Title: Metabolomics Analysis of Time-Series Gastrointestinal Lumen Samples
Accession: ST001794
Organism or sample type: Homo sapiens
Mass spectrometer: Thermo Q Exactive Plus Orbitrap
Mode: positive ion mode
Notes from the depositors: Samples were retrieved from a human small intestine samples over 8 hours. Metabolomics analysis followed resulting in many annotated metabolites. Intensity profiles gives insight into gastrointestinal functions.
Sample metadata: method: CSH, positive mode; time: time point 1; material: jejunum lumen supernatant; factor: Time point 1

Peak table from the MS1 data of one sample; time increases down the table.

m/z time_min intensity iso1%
401.375 8.75 1.0e5 -
566.891 8.77 1.1e5 -
198.177 8.77 3.0e5 -
256.047 8.77 8.3e4 -
214.065 8.78 1.4e5 -
214.957 8.78 1.4e5 -
197.168 8.78 1.2e5 -
600.847 8.78 1.1e5 -
145.018 8.78 9.0e4 -
217.098 8.78 8.6e4 -
196.182 8.79 1.5e5 -
228.197 8.79 1.2e5 -
708.517 8.79 8.9e4 -
125.108 8.80 4.8e5 -
195.111 8.80 7.9e4 -
130.154 8.80 7.9e4 -
186.055 8.80 7.5e4 -
183.194 8.80 1.4e5 -
214.116 8.82 1.0e5 -
199.184 8.83 8.3e4 -
257.169 8.83 9.1e4 -
381.299 8.83 8.8e4 -
760.824 8.83 8.3e4 -
431.919 8.84 1.1e5 -
157.084 8.84 9.9e4 -
239.150 8.86 7.7e4 -
234.116 8.86 8.9e4 -
283.283 8.86 8.6e4 -
157.992 8.87 7.6e4 -
214.113 8.88 1.9e5 -
196.160 8.88 1.8e5 -
158.020 8.88 1.3e5 -
157.991 8.88 8.5e4 -
692.837 8.89 1.6e5 -
214.116 8.89 1.2e5 -
140.998 8.89 1.2e5 -
196.181 8.90 1.7e5 -
159.027 8.90 1.2e5 -
196.222 8.90 1.0e5 -
460.271 8.90 8.6e4 -
